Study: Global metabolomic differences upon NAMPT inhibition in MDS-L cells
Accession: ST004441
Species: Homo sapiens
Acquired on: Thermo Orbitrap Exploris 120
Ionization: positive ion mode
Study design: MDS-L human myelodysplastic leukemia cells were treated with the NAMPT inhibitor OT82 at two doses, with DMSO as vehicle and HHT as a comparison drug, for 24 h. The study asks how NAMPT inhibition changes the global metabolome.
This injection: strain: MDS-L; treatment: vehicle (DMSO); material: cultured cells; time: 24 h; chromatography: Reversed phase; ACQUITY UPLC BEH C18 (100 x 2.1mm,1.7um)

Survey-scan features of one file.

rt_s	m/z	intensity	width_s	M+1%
104	712.507	5.5e5	1	-
104	710.365	5.0e5	1	-
105	712.363	8.7e5	1	-
105	712.220	8.0e5	1	-
105	298.097	5.2e5	1	-
106	113.964	8.7e5	54	-
106	261.131	8.1e5	1	-
106	239.149	7.2e5	1	9
106	294.861	5.4e5	1	48
106	292.192	5.2e5	1	24
106	205.097	3.5e6	1	11
106	188.071	2.9e6	1	12
106	154.990	5.0e5	11	-
107	130.159	8.6e5	4	-
107	344.228	5.1e5	1	-
107	779.702	8.9e5	1	-
107	779.611	8.0e5	1	-
107	779.428	7.4e5	1	-
107	714.560	6.7e5	1	95
107	857.270	6.4e5	1	-
107	246.170	5.0e5	1	-
107	779.520	1.0e6	1	-
107	714.644	8.9e5	1	-
107	714.727	8.3e5	1	-
107	857.471	6.8e5	1	-
107	857.371	5.6e5	1	-
107	779.793	5.3e5	1	-
107	659.825	5.2e5	1	-
107	659.671	5.2e5	1	-
107	714.476	5.2e5	1	145
107	779.338	5.0e5	1	-
108	288.069	6.7e5	1	-
109	241.204	4.4e6	1	31
110	100.510	1.4e6	67	-
110	180.065	1.6e6	2	-
110	329.160	5.8e5	16	-
110	98.512	5.6e6	77	-
110	99.512	3.5e6	67	-
110	425.215	1.1e6	21	-
110	171.099	5.8e5	2	-
111	342.264	3.9e6	1	-
111	102.034	8.6e5	12	-
111	255.120	5.9e5	2	-
112	113.964	1.3e6	22	-
112	111.519	6.6e5	12	-
112	98.014	5.3e5	18	-
113	353.117	4.2e6	2	17
113	273.167	5.5e5	2	-
114	246.243	1.7e6	1	13
114	115.076	1.7e6	3	7
114	202.217	6.6e5	1	11
114	269.136	6.6e5	2	-
114	339.142	1.3e6	3	17
114	114.073	5.5e5	9	-
115	115.964	7.4e5	12	-
116	156.991	7.3e5	11	-
116	163.133	5.6e5	2	9
116	90.507	1.2e6	15	-
116	109.522	5.1e5	13	-
116	111.020	1.2e7	13	-
116	112.018	4.6e6	13	-
116	109.101	2.8e6	2	8
116	185.115	2.0e6	2	9
116	127.112	1.2e6	2	7
116	113.017	6.8e5	12	-
116	111.522	1.0e6	12	-
116	223.988	5.1e5	20	-
117	184.986	9.1e5	14	-
117	139.988	5.9e5	12	-
117	89.507	3.2e6	76	-
118	274.274	5.8e6	1	18
118	183.078	1.4e6	1	5
118	230.248	2.8e6	1	15
118	290.269	1.3e6	2	17
118	335.106	5.1e6	2	17
118	160.043	3.7e6	2	6
118	176.071	2.5e6	2	10
118	357.088	2.2e6	2	17
118	288.253	1.1e6	2	16
118	131.534	1.0e6	11	-
118	186.222	1.0e6	2	10
118	110.522	8.3e5	18	-
119	272.258	8.4e5	2	15
119	226.180	2.2e6	1	12
119	244.191	1.8e6	1	14
119	367.173	1.3e6	2	19
119	266.173	1.1e6	1	13
119	427.267	2.1e6	2	24
120	154.990	1.5e6	21	-
120	288.290	5.2e5	2	19
120	703.575	1.7e6	11	43
121	279.039	7.7e5	1	12
122	343.286	8.3e5	12	-
122	99.081	5.3e5	3	-
122	302.305	6.7e5	2	19
122	295.227	5.9e5	2	18
123	353.230	1.2e6	2	20
123	331.248	1.2e6	2	20
123	343.296	8.2e5	2	17
123	365.278	6.5e5	2	19
123	427.267	1.4e6	2	21
124	372.311	6.2e5	1	23
125	110.020	8.5e6	19	-
125	91.055	5.9e5	2	-
125	304.300	3.4e8	2	23
125	91.054	1.9e6	1	8
125	758.570	5.2e5	12	57
126	250.178	4.2e6	2	16
126	228.196	4.0e6	2	13
126	213.146	2.9e6	2	10
126	83.060	1.1e6	1	-
126	113.071	1.0e6	1	-
126	85.076	9.9e5	2	-
126	141.959	5.2e5	29	-
126	760.586	2.0e6	12	48
126	300.326	1.4e6	2	22
126	732.555	9.5e5	11	43
126	786.601	8.5e5	11	52
126	782.568	5.8e5	10	48
126	479.225	5.8e5	2	26
126	163.112	2.0e6	2	13
126	398.327	5.7e5	2	32
127	109.023	5.6e5	19	-
127	353.230	1.6e6	2	24
127	331.248	8.4e5	2	17
127	330.316	8.1e5	2	24
128	74.096	1.4e6	6	-
128	423.236	1.1e6	2	22
129	182.985	1.3e6	28	-
129	409.175	2.0e6	1	20
129	387.193	1.1e6	1	20
129	281.295	6.4e5	2	18
129	158.154	3.0e6	2	10
129	146.980	5.9e5	12	-
130	460.270	4.1e7	1	30
130	453.168	2.8e6	1	26
130	415.212	4.1e7	1	25
130	437.194	3.6e7	2	27
130	432.238	2.5e7	1	27
130	851.398	7.3e6	1	52
130	846.443	3.6e6	1	53
130	458.254	2.1e6	1	-
130	281.138	1.1e6	1	21
130	235.069	1.0e6	1	25
130	442.171	8.7e5	1	48
130	505.181	8.1e5	2	31
130	867.372	7.8e5	1	60
130	488.301	5.3e5	1	-
130	255.582	1.6e6	1	28
130	531.274	7.3e5	1	-
130	746.536	5.9e6	2	48
130	400.342	1.4e6	2	24
131	332.331	7.4e8	3	25
131	91.054	4.5e6	2	6
131	240.268	5.4e5	2	14
131	263.082	7.3e5	2	18
131	110.522	5.6e5	2	-
132	179.107	1.0e6	2	-
133	111.020	1.2e6	3	-
133	80.050	1.1e6	2	-
134	89.507	1.5e6	7	-
134	111.020	1.3e6	6	-
134	113.071	8.1e5	1	-
135	369.352	1.4e6	18	30
135	302.233	5.1e5	2	19
135	307.188	2.5e6	2	17
135	113.071	1.2e6	1	-
135	83.061	9.3e5	1	-
135	124.087	7.8e5	1	6
136	414.241	5.2e5	2	20
136	195.102	5.6e6	2	13
136	167.070	1.4e6	1	10
137	113.071	6.2e5	2	-
139	113.071	6.6e5	3	-
139	442.259	1.0e6	2	30
139	99.055	5.7e5	2	-
139	83.061	5.7e5	2	-
140	85.076	6.9e5	2	-
142	360.362	1.7e8	4	27
142	335.219	1.2e6	2	23
142	395.363	1.0e6	2	27
142	91.054	7.0e5	4	-
142	417.345	6.4e5	2	30
144	421.233	7.9e5	2	20
144	399.251	6.2e5	2	18
144	113.071	9.2e5	1	-
144	124.087	8.2e5	1	-
144	83.060	6.1e5	1	-
147	85.076	8.1e5	2	-
147	113.071	5.1e5	1	-
148	99.055	7.2e5	1	-
149	113.071	5.4e5	2	-
151	530.348	1.0e6	2	35
151	507.272	1.0e6	2	32
156	85.076	5.1e5	6	-
157	654.333	1.7e6	2	37
157	659.288	2.9e6	2	36
157	682.364	2.9e6	2	37
157	637.306	1.2e6	2	34
157	517.371	5.7e5	2	29
158	512.416	7.3e5	2	31
158	85.076	7.3e5	1	-
158	473.345	1.1e6	2	28
158	468.390	8.3e5	2	25
159	424.363	6.3e5	3	24
159	576.332	1.9e6	2	39
159	429.319	1.9e6	3	23
159	553.257	6.2e5	2	36
159	385.293	1.2e6	3	22
159	408.369	5.3e5	3	23
159	380.337	5.2e5	3	20
160	85.076	1.0e6	2	-
160	341.266	7.9e5	3	19
160	83.061	6.7e5	1	-
160	99.055	6.2e5	1	-
160	113.071	6.0e5	1	4
164	113.071	5.3e5	1	-
166	388.394	1.3e6	5	30
166	113.071	6.8e5	2	5
166	99.055	5.9e5	2	-
166	83.061	5.5e5	2	3
167	487.361	7.3e5	3	28
168	443.334	1.7e6	3	25
168	482.405	6.0e5	3	26
168	399.308	1.4e6	4	24
168	422.384	6.6e5	4	25
168	394.353	6.3e5	4	23
168	438.379	5.9e5	3	27
169	378.358	8.1e5	4	20
169	80.050	2.3e6	93	-
169	355.282	1.2e6	4	20
170	559.132	5.5e5	2	41
171	85.076	8.6e5	4	-
171	99.055	5.7e5	1	-
171	83.061	5.7e5	1	3
173	99.055	5.8e5	1	-
176	85.076	8.1e5	1	-
176	99.055	5.6e5	1	-
179	99.055	7.2e5	1	-
179	85.076	6.5e5	5	-
179	83.061	5.4e5	1	-
180	113.071	6.0e5	3	-
185	85.076	7.7e5	2	-
185	113.071	6.4e5	1	-
185	99.055	5.9e5	1	-
194	85.076	5.7e5	1	-
196	85.076	9.0e5	1	-
196	99.055	7.7e5	1	-
196	113.071	6.9e5	2	5
196	83.061	6.2e5	1	3
200	85.076	5.4e5	1	-
200	99.055	5.1e5	1	-
203	85.076	7.4e5	2	-
207	643.293	1.3e6	3	35
207	666.369	1.3e6	3	38
207	85.076	6.6e5	1	-
211	81.045	2.6e6	94	-
211	85.076	7.8e5	2	3
211	99.055	6.2e5	4	-
211	83.061	5.1e5	2	-
212	536.166	7.7e6	8	50
212	564.197	1.7e6	9	48
212	610.185	6.0e5	14	48
213	541.121	1.2e6	9	41
213	99.055	5.0e5	1	-
215	99.055	5.3e5	2	-
219	85.076	6.2e5	5	-
219	99.055	5.2e5	2	-
224	414.270	6.6e5	4	14
224	391.284	5.9e5	4	26
225	413.266	2.5e6	4	-
225	85.076	8.4e5	5	-
226	226.951	1.4e7	3	3
226	362.926	4.0e6	2	5
226	158.964	3.0e6	3	2
226	425.215	2.0e6	3	19
226	294.939	1.7e6	2	4
226	540.890	5.4e5	2	8
226	74.096	6.9e6	3	2
226	90.977	6.0e6	3	1
226	430.914	4.5e6	2	7
226	498.902	3.0e6	2	9
226	566.889	2.1e6	2	10
226	634.877	1.4e6	2	11
226	702.864	1.3e6	1	12
226	608.877	5.7e5	2	10
226	906.826	5.1e5	1	16
227	770.851	9.2e5	1	13
227	838.839	8.8e5	1	15
227	144.982	1.6e7	2	4
227	247.167	1.4e7	1	12
227	102.128	7.3e6	1	5
227	100.112	2.7e6	1	-
227	214.228	1.0e6	1	-
227	124.087	1.0e6	3	-
227	121.966	6.7e5	3	-
227	145.170	7.4e6	1	9
227	173.201	4.6e6	1	11
227	171.186	2.1e6	1	8
227	117.139	2.0e6	1	-
227	306.895	1.6e6	1	-
227	201.233	1.2e6	1	-
227	230.140	1.2e6	1	-
227	241.204	6.8e5	1	-
227	223.988	3.1e6	9	7
227	118.528	1.7e6	1	-
227	293.885	1.2e6	1	-
227	309.900	5.9e5	1	-
227	311.896	5.1e5	1	-
228	111.020	2.9e8	2	-
228	112.018	1.1e8	2	0
228	99.512	6.3e7	2	-
228	184.986	5.6e7	1	5
228	90.507	3.3e7	2	-
228	131.534	3.3e7	2	-
228	100.510	2.6e7	2	-
228	111.522	2.5e7	2	-
228	139.988	2.3e7	2	4
228	207.018	1.9e7	2	7
228	113.017	1.7e7	2	-
228	80.050	1.7e7	1	3
228	132.531	1.3e7	2	-
228	91.505	1.3e7	2	-
228	111.519	1.3e7	2	-
228	94.045	9.7e6	1	-
228	112.520	9.3e6	2	-
228	165.991	7.5e6	2	4
228	140.996	6.1e6	1	-
228	115.964	5.3e6	2	-
228	184.002	4.6e6	2	7
228	112.518	4.4e6	2	-
228	82.537	4.3e6	1	-
228	100.011	3.8e6	2	-
228	132.035	3.5e6	2	-
228	101.509	3.4e6	1	-
228	100.014	3.3e6	2	-
228	188.979	3.2e6	1	-
228	185.983	2.9e6	1	-
228	226.012	2.7e6	1	10
228	289.889	2.6e6	1	-
228	330.916	2.4e6	1	-
228	119.528	2.3e6	2	-
228	161.970	2.3e6	1	-
228	142.991	2.2e6	1	-
228	332.916	2.1e6	1	-
228	91.009	1.8e6	2	-
228	112.517	1.8e6	1	-
228	145.954	1.7e6	2	-
228	291.890	1.7e6	1	-
228	334.912	1.7e6	1	-
228	151.035	1.6e6	1	-
228	143.981	1.6e6	1	-
228	101.012	1.4e6	1	-
228	113.528	1.3e6	2	-
228	95.044	1.2e6	1	-
228	73.532	1.2e6	2	-
228	113.518	1.2e6	2	-
228	187.981	1.1e6	1	17
228	181.014	1.1e6	2	-
228	133.033	1.1e6	2	-
228	91.006	1.0e6	2	-
228	94.545	1.0e6	1	-
228	120.526	1.0e6	2	-
228	291.885	1.0e6	1	-
228	211.011	1.0e6	2	-
228	92.504	9.9e5	2	-
228	78.999	9.7e5	2	-
228	307.900	9.5e5	1	-
228	163.965	9.0e5	1	-
228	208.015	8.2e5	1	-
228	94.547	7.2e5	1	-
228	123.040	6.9e5	1	-
228	332.911	6.3e5	2	-
228	190.978	6.1e5	1	-
228	125.972	5.7e5	1	-
228	92.006	5.4e5	1	-
228	182.022	5.3e5	1	-
228	83.536	5.0e5	2	-
228	182.985	3.3e7	4	6
228	141.959	1.4e7	4	3
228	156.991	6.4e6	1	4
228	167.013	3.7e6	2	-
228	181.988	2.3e6	2	-
228	108.518	2.1e6	1	-
228	117.960	2.0e6	2	-
228	287.889	2.0e6	2	17
228	163.991	1.8e6	4	-
228	328.915	1.8e6	2	17
228	120.026	1.7e6	2	-
228	133.530	1.4e6	2	-
228	140.962	1.3e6	2	-
228	138.995	1.2e6	4	-
228	157.989	1.1e6	2	-
228	153.993	1.0e6	2	-
228	101.010	9.0e5	1	-
228	183.986	8.6e5	4	-
228	271.917	8.3e5	2	-
228	102.509	8.2e5	1	-
228	133.975	6.5e5	1	-
228	286.892	6.3e5	1	-
